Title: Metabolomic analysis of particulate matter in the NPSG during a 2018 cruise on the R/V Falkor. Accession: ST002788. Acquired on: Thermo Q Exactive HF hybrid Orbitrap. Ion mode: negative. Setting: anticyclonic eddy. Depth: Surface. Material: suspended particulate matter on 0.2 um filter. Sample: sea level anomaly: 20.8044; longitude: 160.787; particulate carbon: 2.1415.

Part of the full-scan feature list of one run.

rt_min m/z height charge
15.76 97.040 2.0e5 -
15.76 166.061 1.6e5 -
15.76 117.928 1.6e5 -
15.76 96.056 1.5e5 -
15.78 134.894 1.5e5 -
15.78 84.008 1.2e5 -
15.78 100.039 1.0e5 -
15.81 65.013 7.1e5 -
15.81 82.040 4.5e5 -
15.81 66.009 4.5e5 -
15.81 125.035 2.8e5 -
15.81 194.905 1.8e5 -
15.81 152.046 1.5e5 -
15.81 119.024 1.3e5 -
15.81 123.019 1.2e5 -
15.81 213.073 1.0e5 -
15.85 61.001 4.5e5 -
15.85 227.327 1.7e5 -
15.87 61.017 3.9e5 -
15.87 114.935 2.5e5 -
15.87 61.009 1.8e5 -
15.87 213.149 9.2e4 -
15.88 87.008 3.1e5 -
15.88 101.060 1.5e5 -
15.88 85.028 1.2e5 -
15.90 60.870 5.6e5 -
15.90 252.921 1.3e5 -
15.91 177.077 2.1e5 -
15.91 121.028 1.6e5 -
15.91 165.019 1.2e5 -
15.91 187.097 8.7e4 -
15.93 133.040 1.9e5 -
15.93 202.073 1.9e5 -
15.93 210.078 1.8e5 -
15.93 108.038 1.1e5 -
15.94 61.002 5.4e5 -
15.94 61.027 2.4e5 -
15.96 227.331 1.7e5 -
15.96 60.974 1.1e5 -
15.96 150.030 1.1e5 -
15.96 174.067 9.8e4 -
15.96 117.018 9.7e4 -
15.96 171.138 9.5e4 -
15.97 89.023 1.2e5 -
15.97 166.054 1.2e5 -
15.97 97.065 9.0e4 -
16.01 61.037 1.2e5 -
16.01 134.894 9.9e4 -
16.01 99.925 9.8e4 -
16.04 134.981 5.3e5 -
16.04 61.010 1.7e5 -
16.05 60.957 2.5e5 -
16.05 121.040 2.3e5 -
16.07 148.051 5.6e5 -
16.07 131.035 5.0e5 -
16.07 96.056 1.0e5 -
16.10 133.984 5.1e5 -
16.11 157.015 9.3e4 -
16.13 259.119 1.2e5 -
16.13 198.956 1.1e5 -
16.13 219.087 8.9e4 -
16.13 171.102 8.5e4 -
16.14 213.149 1.2e5 -
16.16 134.960 1.1e5 -
16.16 94.963 9.8e4 -
16.17 61.002 4.7e5 -
16.17 155.999 1.7e5 -
16.17 101.023 1.2e5 -
16.19 203.093 1.1e5 -
16.22 89.013 1.5e5 -
16.22 165.077 1.0e5 -
16.23 98.966 3.1e5 -
16.23 85.028 1.3e5 -
16.23 97.958 1.2e5 -
16.25 133.984 4.8e5 -
16.25 60.976 1.3e5 -
16.26 198.078 1.9e5 -
16.26 158.046 1.2e5 -
16.26 110.043 1.1e5 -
16.31 96.056 1.5e5 -
16.31 228.089 1.2e5 -
16.33 185.082 1.3e5 -
16.34 61.004 1.7e5 -
16.34 346.872 1.3e5 -
16.36 94.963 1.3e5 -
16.36 89.023 1.2e5 -
16.37 65.013 5.4e5 -
16.37 116.024 1.7e5 -
16.37 190.073 1.3e5 -
16.37 140.046 1.2e5 -
16.37 108.056 1.2e5 -
16.37 147.029 1.1e5 -
16.39 164.082 8.7e4 -
16.40 216.089 1.6e5 -
16.40 174.067 1.4e5 -
16.40 210.078 1.3e5 -
16.40 133.059 1.2e5 -
16.40 191.057 9.7e4 -
16.42 172.062 2.2e5 -
16.43 60.979 1.9e5 -
16.43 134.960 1.0e5 -
16.45 219.088 9.6e4 -
16.48 134.071 1.7e5 -
16.48 152.046 1.6e5 -
16.48 96.008 1.4e5 -
16.48 107.037 1.2e5 -
16.48 127.050 1.1e5 -
16.49 61.027 2.7e5 -
16.49 61.009 1.6e5 -
16.49 139.050 1.3e5 -
16.49 213.073 8.7e4 -
16.51 82.029 6.1e5 -
16.51 60.870 6.0e5 -
16.51 107.024 5.6e5 -
16.51 82.040 5.0e5 -
16.51 123.055 4.9e5 -
16.51 150.066 4.8e5 -
16.51 157.051 4.4e5 -
16.51 110.035 4.3e5 -
16.51 95.024 4.0e5 -
16.51 133.051 4.0e5 -
16.51 65.997 3.9e5 -
16.51 108.019 3.7e5 -
16.51 111.055 3.7e5 -
16.51 138.066 3.4e5 -
16.51 97.040 3.2e5 -
16.51 93.008 3.0e5 -
16.51 137.035 2.5e5 -
16.51 111.019 2.5e5 -
16.51 99.019 2.5e5 -
16.51 138.030 2.1e5 -
16.51 166.061 2.1e5 -
16.51 150.030 1.9e5 -
16.51 94.004 1.6e5 -
16.51 188.057 1.4e5 -
16.51 140.046 1.3e5 -
16.51 84.008 1.2e5 -
16.51 100.039 1.1e5 -
16.51 113.034 1.0e5 -
16.51 120.019 1.0e5 -
16.52 131.035 5.6e5 -
16.52 130.040 5.0e5 -
16.52 162.067 3.2e5 -
16.52 90.009 2.9e5 -
16.52 177.077 2.7e5 -
16.52 161.046 2.0e5 -
16.52 96.056 1.3e5 -
16.52 108.039 9.6e4 -
16.54 98.966 2.6e5 -
16.54 135.055 1.8e5 -
16.55 60.957 2.3e5 -
16.57 61.009 1.7e5 -
16.57 87.019 9.9e4 -
16.58 174.940 9.7e4 -
16.60 143.070 1.2e5 -
16.62 60.982 5.0e5 -
16.63 60.967 7.3e5 -
16.65 60.974 1.6e5 -
16.65 129.091 1.1e5 -
16.66 61.004 1.6e5 -
16.68 203.093 1.3e5 -
16.69 61.017 6.4e5 -
16.69 227.329 1.9e5 -
16.69 103.039 8.5e4 -
16.72 166.054 1.3e5 -
16.72 84.008 1.0e5 -
16.74 61.027 2.4e5 -
16.77 80.011 1.3e5 -
16.77 89.023 1.3e5 -
16.77 200.057 8.7e4 -
16.80 60.978 1.4e5 -
16.81 66.009 7.6e5 -
16.81 81.045 4.8e5 -
16.81 65.997 4.7e5 -
16.81 152.046 1.9e5 -
16.81 138.030 1.9e5 -
16.81 173.082 1.9e5 -
16.81 164.046 1.8e5 -
16.81 113.034 1.8e5 -
16.81 166.061 1.7e5 -
16.81 96.008 1.5e5 -
16.81 135.030 1.5e5 -
16.81 105.959 1.5e5 -
16.81 150.030 1.3e5 -
16.81 87.019 1.1e5 -
16.83 131.035 7.8e5 -
16.83 118.040 7.7e5 -
16.83 105.045 6.9e5 -
16.83 134.035 6.4e5 -
16.83 157.051 6.0e5 -
16.83 90.009 3.9e5 -
16.83 146.071 3.2e5 -
16.83 190.073 2.4e5 -
16.83 146.035 2.3e5 -
16.83 140.045 2.0e5 -
16.83 139.050 1.6e5 -
16.83 120.019 1.4e5 -
16.84 69.008 2.2e5 -
16.84 101.023 1.2e5 -
16.87 129.091 1.4e5 -
